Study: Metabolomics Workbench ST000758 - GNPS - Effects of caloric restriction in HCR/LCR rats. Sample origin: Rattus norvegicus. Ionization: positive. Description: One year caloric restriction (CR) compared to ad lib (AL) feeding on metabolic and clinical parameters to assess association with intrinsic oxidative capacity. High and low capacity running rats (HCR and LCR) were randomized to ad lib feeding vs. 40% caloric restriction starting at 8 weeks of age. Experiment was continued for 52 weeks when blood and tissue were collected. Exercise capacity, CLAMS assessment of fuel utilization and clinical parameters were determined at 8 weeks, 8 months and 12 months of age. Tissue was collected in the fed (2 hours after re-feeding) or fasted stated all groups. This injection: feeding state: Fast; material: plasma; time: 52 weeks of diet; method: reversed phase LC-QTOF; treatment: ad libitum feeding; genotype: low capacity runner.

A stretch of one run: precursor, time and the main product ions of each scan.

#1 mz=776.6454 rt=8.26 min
165.090,190|184.073,585|313.273,353|339.289,427|369.352,255|393.299,225|477.356,2654|503.372,5752|577.521,1729|759.610,4719|776.639,10000

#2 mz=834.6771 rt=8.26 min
184.075,457|223.133,136|369.358,142|493.387,52|518.859,106|533.384,77|535.399,942|543.407,108|561.413,1230|577.521,764|614.625,275|632.634,420|776.602,93|799.625,118|799.661,195|805.131,364|805.655,66|815.698,207|817.651,259|831.920,92|832.011,61|833.129,50|834.675,10000

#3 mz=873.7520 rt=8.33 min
184.073,1429|574.419,339|578.521,497|600.434,620|815.696,10000|856.678,661

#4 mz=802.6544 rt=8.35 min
184.073,6340|185.076,492|313.273,330|339.289,896|369.352,746|501.356,2116|503.370,7753|505.389,1941|529.385,3475|531.398,595|549.483,960|575.508,656|577.523,1336|603.530,1966|767.634,415|785.628,10000

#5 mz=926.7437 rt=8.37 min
299.201,163|547.475,104|549.492,164|573.487,399|575.500,1704|577.518,367|597.491,129|599.498,139|603.535,100|609.449,133|611.463,346|627.458,167|629.476,434|635.467,711|637.482,247|653.480,139|741.560,109|781.624,106|825.652,135|873.693,569|891.699,3159|908.717,159|909.718,786|926.737,10000

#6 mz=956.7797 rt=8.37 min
313.274,357|383.331,676|575.503,1911|576.508,745|577.520,2023|578.518,928|579.524,1110|589.523,390|595.477,552|601.524,546|603.525,706|604.530,342|619.476,470|621.483,1286|625.521,575|627.526,471|638.493,352|639.484,872|639.503,528|641.509,714|647.503,541|664.495,349|665.512,1534|903.737,10000|921.735,9269|938.731,454|939.675,379|939.724,738

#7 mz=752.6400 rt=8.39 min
147.117,77|161.133,89|301.215,110|369.351,1898|370.355,272|371.360,157|383.366,527|397.383,350|398.386,737|399.389,426|451.339,74|453.357,1426|465.360,200|479.373,2406|577.517,1483|591.535,197|605.554,221|671.568,129|699.597,428|717.528,118|717.606,421|735.597,212|752.635,10000

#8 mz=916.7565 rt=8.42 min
184.073,1362|369.352,965|477.354,496|489.356,514|549.485,1734|563.504,489|573.485,709|575.505,2002|576.509,476|577.518,1130|587.501,2280|599.462,802|601.480,2928|613.480,3193|617.435,774|619.451,493|625.466,562|643.456,1836|645.464,557|757.595,2922|781.634,532|815.697,1969|829.712,10000|849.691,801|863.710,2290|881.716,8883|898.720,1045|899.694,5310

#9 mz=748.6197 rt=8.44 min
161.132,365|243.215,374|299.200,391|317.212,2998|369.350,2483|370.352,582|371.358,555|383.367,1448|395.368,1058|397.382,10000|563.451,602|713.586,5562|731.587,1400|748.615,6841

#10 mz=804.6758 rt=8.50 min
339.289,278|369.353,218|376.184,237|503.373,474|505.385,3145|507.408,312|530.389,262|531.401,4150|577.519,2108|578.517,220|579.522,481|603.533,551|787.636,6777|804.669,10000

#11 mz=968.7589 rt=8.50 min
313.273,65|339.194,56|339.289,91|573.479,58|575.499,1639|577.515,1437|589.513,75|599.498,118|601.515,235|603.528,144|611.462,70|651.453,233|653.469,112|659.464,55|669.474,298|671.485,144|677.476,283|695.476,319|824.607,59|873.689,147|901.726,74|915.698,332|915.737,119|933.715,1179|950.709,63|950.742,72|951.725,1383|968.749,10000

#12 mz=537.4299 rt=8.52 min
81.072,325|135.117,447|147.113,437|151.079,414|189.167,662|369.351,10000|504.100,432|520.136,329|537.437,1815

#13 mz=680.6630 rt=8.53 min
149.132,322|161.131,463|175.149,352|277.217,891|295.227,1509|369.350,10000|381.300,452|383.318,486|407.318,699|495.267,1409|551.329,1836|575.500,853|607.390,1967|645.565,715|662.590,719|663.453,6621|663.566,4209|680.658,3662

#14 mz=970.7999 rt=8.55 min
323.197,316|339.285,333|343.228,318|369.351,391|575.499,1255|576.516,391|577.517,10000|578.523,537|579.530,571|601.518,1721|603.535,2665|625.511,372|635.458,534|653.478,1681|655.484,514|661.493,328|671.486,1210|673.509,447|679.492,1636|697.499,1400|785.628,328|856.671,316|875.706,470|899.711,372|917.717,2944|935.725,9384|952.774,542|953.743,5603

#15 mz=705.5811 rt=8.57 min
161.132,400|301.216,573|319.224,883|337.237,1220|369.352,10000|370.354,1700|687.573,615|688.574,1074|705.573,8926

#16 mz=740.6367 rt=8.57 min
59.063,439|147.116,114|149.131,54|161.132,106|162.134,69|175.151,79|203.180,50|244.215,59|257.223,68|285.263,51|335.220,58|361.273,53|369.352,1131|370.355,1469|371.358,999|439.334,112|467.372,200|579.529,75|705.578,169|723.587,122|723.703,54|740.633,10000

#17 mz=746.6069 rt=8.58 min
147.116,302|161.132,333|325.216,476|343.228,597|369.352,10000|693.555,333|711.565,1223|729.582,742|746.602,9756

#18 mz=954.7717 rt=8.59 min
307.204,121|313.274,128|339.288,118|463.342,204|475.342,203|575.501,969|576.506,475|577.516,3054|589.477,118|601.518,433|603.530,172|615.502,155|619.467,112|625.515,266|637.481,498|639.494,422|645.489,129|663.495,1098|665.511,174|731.574,122|769.624,218|781.632,363|819.652,149|901.725,2498|919.734,3276|936.771,134|937.741,467|954.771,10000

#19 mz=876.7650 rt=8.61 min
293.210,3281|547.474,625|549.486,7324|577.444,3915|603.458,10000|605.473,8949|631.491,5699|825.689,302|841.683,1854|859.699,3898

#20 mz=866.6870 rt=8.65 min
337.276,85|369.349,247|507.402,77|527.371,93|537.487,113|569.418,430|575.502,2491|589.480,104|593.418,1025|806.556,96|831.660,159|831.703,173|849.659,2068|866.688,10000

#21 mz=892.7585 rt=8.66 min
277.216,815|339.291,377|369.350,1955|477.358,648|491.371,1043|493.386,917|521.408,315|533.417,396|549.480,381|563.500,5633|575.467,3217|576.500,537|577.519,1435|587.467,557|589.478,1817|593.420,3048|595.432,2028|601.515,10000|603.495,328|615.497,4599|619.433,445|733.595,4186|757.636,520|839.710,1537|857.716,9104|874.700,507|874.750,408|875.678,9841

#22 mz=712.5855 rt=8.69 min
147.117,387|161.133,513|277.216,435|295.227,753|369.351,6734|383.367,10000|677.589,2675

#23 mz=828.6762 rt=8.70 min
184.073,721|337.257,197|339.284,352|369.347,526|489.350,309|529.385,536|529.407,457|545.412,223|555.400,2457|572.425,300|577.517,4758|663.575,184|666.684,185|768.601,232|793.636,235|810.582,476|810.671,340|810.718,153|811.642,4802|828.684,10000

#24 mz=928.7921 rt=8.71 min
293.210,1788|301.215,361|313.275,304|549.488,714|551.501,371|573.483,350|575.503,7447|576.505,344|577.517,3647|599.506,402|601.517,5394|611.465,1073|613.478,1424|629.476,10000|631.491,7989|637.480,2994|639.496,528|655.488,622|743.586,433|875.709,2352|877.731,650|893.718,7285|910.747,461|911.732,4321|925.764,399

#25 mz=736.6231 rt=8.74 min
147.117,349|161.133,410|243.210,427|301.214,1080|319.227,1149|369.351,8877|370.354,1127|371.359,467|383.367,10000|669.558,999|687.570,1270|701.583,1620|719.583,712

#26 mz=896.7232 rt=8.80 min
184.074,131|369.357,142|505.394,245|511.411,125|535.468,423|551.499,269|559.467,155|561.481,694|575.502,1014|577.523,105|581.441,111|589.480,104|599.467,110|599.502,98|601.519,110|605.520,130|614.491,157|619.468,176|640.490,104|836.682,160|843.684,101|851.713,128|861.695,1581|878.731,204|879.703,612|879.741,155|893.896,110|896.729,10000

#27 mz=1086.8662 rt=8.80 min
293.211,1466|311.222,1785|369.352,10000|391.286,446|679.564,2537|696.590,4329|1086.863,4709

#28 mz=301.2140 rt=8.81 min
115.055,245|132.936,790|173.142,902|180.979,1691|180.990,922|213.131,1334|217.125,337|241.033,1064|241.205,710|283.205,385|284.249,1541|284.292,5010|284.309,771|301.217,10000

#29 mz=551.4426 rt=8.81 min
163.155,10000

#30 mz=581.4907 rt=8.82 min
151.143,802|159.116,823|165.089,3613|369.353,10000|430.382,7476|431.387,9097|432.406,452|443.337,5034|563.494,6196|564.459,4133|564.589,4651|581.485,8130

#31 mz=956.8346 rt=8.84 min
369.352,840|575.501,2869|576.503,482|577.517,2807|578.522,1735|579.526,1604|601.516,1185|602.520,535|603.530,1461|605.540,478|617.512,477|627.532,887|637.483,767|638.477,346|639.493,2324|641.510,1381|657.504,429|664.497,486|665.510,3913|667.524,387|769.629,341|771.619,581|797.629,554|821.666,387|903.738,4659|921.747,10000|938.779,410|939.726,2304

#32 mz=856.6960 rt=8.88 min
184.072,692|313.276,158|369.353,334|495.399,235|521.460,392|529.387,240|547.471,290|551.495,384|555.401,344|557.411,640|559.438,282|561.490,300|575.500,328|577.515,1081|583.418,334|583.441,876|585.476,216|597.485,267|599.505,165|603.532,480|611.484,233|761.483,219|761.510,512|773.540,166|821.612,327|839.677,5254|856.708,10000

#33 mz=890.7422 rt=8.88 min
261.215,441|293.211,1667|369.351,1515|370.352,402|547.479,507|561.485,458|563.502,2773|563.527,451|577.519,1073|579.526,354|591.460,2667|598.494,606|599.473,449|601.512,626|603.526,608|605.470,1192|613.485,383|616.518,346|617.485,2900|619.476,424|631.490,4125|633.517,545|634.496,390|854.746,498|855.734,10000|873.702,1268|873.725,444|873.745,713

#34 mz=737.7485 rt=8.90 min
59.063,181|88.113,3254|147.117,136|161.132,150|264.268,499|301.218,101|319.225,100|369.351,432|370.353,455|383.366,2269|384.370,3127|632.633,1943|650.643,820|684.575,100|702.586,571|720.590,279|737.748,10000

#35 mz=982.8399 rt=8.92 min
88.113,890|337.274,347|339.293,457|369.354,380|575.505,519|601.517,2473|602.525,576|603.532,3953|604.539,1855|605.546,4428|623.502,1667|637.481,1568|647.502,1697|649.519,623|653.548,596|661.482,1258|663.497,1373|664.498,671|665.512,4866|667.529,1334|683.506,609|691.525,347|799.651,337|877.737,485|929.759,5575|947.764,10000|964.816,562|965.726,7139

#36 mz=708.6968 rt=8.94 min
59.063,1095|135.116,59|161.132,63|367.337,332|368.339,624|369.346,776|370.349,167|372.354,54|381.353,131|385.354,123|386.350,148|409.333,286|411.353,249|435.349,212|463.379,70|575.479,65|575.504,144|575.520,114|603.528,200|603.547,74|632.630,407|650.636,124|690.589,55|690.667,79|690.703,61|708.694,10000

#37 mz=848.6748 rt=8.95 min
184.073,1189|201.163,514|265.244,550|277.208,442|277.231,723|301.214,1155|369.351,10000|370.350,557|445.327,407|463.317,1351|535.481,726|536.486,783|537.482,1175|548.434,1243|557.456,1343|575.432,695|577.509,1508|669.549,2605|669.594,875|687.572,1329|753.402,397|761.597,1428|795.649,409|795.672,545|813.637,1033|813.694,6001|831.659,696|831.700,3330

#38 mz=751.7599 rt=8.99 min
59.063,497|88.113,923|102.128,4527|161.132,409|165.090,298|175.150,355|243.210,451|319.228,380|337.228,512|338.244,449|369.353,3270|370.356,2974|396.120,631|397.382,4621|398.387,9912|632.631,968|674.549,507|702.548,420|709.378,1104|710.383,4583|711.377,390|716.599,1842|734.523,331|734.626,1200|751.761,10000

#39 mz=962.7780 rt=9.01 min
599.504,897|600.508,381|601.517,2297|623.503,239|625.518,637|645.487,441|647.499,589|909.734,213|927.743,7090|945.748,383|962.770,10000

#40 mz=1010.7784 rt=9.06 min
88.114,104|267.207,81|309.221,176|339.290,166|369.350,256|575.521,70|603.536,107|645.491,125|647.499,574|649.516,2054|663.499,79|665.514,186|693.480,161|696.591,122|929.731,70|950.734,132|957.709,297|957.789,124|975.741,2065|992.761,85|993.747,630|1010.785,10000

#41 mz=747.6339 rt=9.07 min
59.063,145|147.119,92|161.129,116|243.206,79|263.237,119|369.350,827|370.355,1036|397.385,164|449.357,309|450.366,520|473.365,418|474.365,661|575.504,684|576.505,2461|578.514,97|696.555,80|712.573,94|729.600,88|730.586,166|730.619,146|747.624,10000

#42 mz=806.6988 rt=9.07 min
88.113,2022|102.128,5361|103.131,440|147.115,380|184.075,2800|247.244,359|273.256,302|301.216,1069|367.332,612|369.352,10000|370.357,1141|505.396,1179|507.405,462|533.426,527|533.438,316|577.516,1425|633.580,345|669.553,1855|687.562,658|687.584,820|691.619,480|746.526,748|771.654,950|789.661,1025

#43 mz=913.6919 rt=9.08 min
549.487,370|550.488,587|575.501,2590|576.504,4590|598.488,345|621.484,359|622.492,948|624.503,380|878.728,10000|896.730,653

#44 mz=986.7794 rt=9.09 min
309.219,202|339.289,315|621.486,175|623.503,649|625.515,3459|647.502,338|649.519,679|651.525,155|669.487,176|951.739,4395|968.766,210|969.741,755|986.776,10000

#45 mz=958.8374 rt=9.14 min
88.113,2418|339.288,534|369.350,4335|519.404,789|559.435,837|575.500,1433|577.516,4815|578.518,828|579.524,911|599.502,1629|603.527,4384|604.532,1471|605.540,2460|613.480,1230|623.502,1493|629.546,701|637.477,1256|639.494,1414|640.497,595|641.507,5975|659.516,996|667.526,3673|685.492,1133|853.722,1165|905.747,5094|907.752,690|923.762,10000|941.712,9123

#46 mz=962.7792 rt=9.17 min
309.220,519|599.501,320|601.517,9180|603.529,283|623.502,367|625.514,1332|645.485,927|647.499,598|663.491,311|927.741,8608|945.745,1471|962.773,10000

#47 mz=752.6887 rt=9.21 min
88.113,3025|369.351,672|370.355,210|383.161,119|384.170,163|397.385,202|735.615,195|750.245,91|752.685,10000

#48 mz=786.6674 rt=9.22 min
88.114,341|102.128,997|184.074,4706|369.347,337|369.364,230|487.381,802|489.395,1288|515.414,481|524.374,211|573.485,309|573.504,331|575.507,420|579.545,222|599.515,429|601.517,2345|769.636,435|769.695,512|784.084,310|786.661,10000

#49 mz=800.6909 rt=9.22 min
88.114,2114|102.129,266|111.092,186|116.141,332|149.021,88|184.072,854|339.234,88|369.350,651|369.369,92|370.352,230|391.287,95|393.286,190|696.591,253|740.639,228|765.525,66|782.572,660|782.680,134|782.692,302|783.561,201|800.689,10000

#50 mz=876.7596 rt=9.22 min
261.223,389|369.349,926|559.475,740|563.500,1768|573.488,495|585.470,289|585.482,335|599.503,1244|823.729,445|841.722,9292|859.718,1201|876.747,10000

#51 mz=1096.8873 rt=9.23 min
303.231,730|367.335,873|369.351,10000|391.284,912|671.574,5034|706.609,3723|1096.879,2544
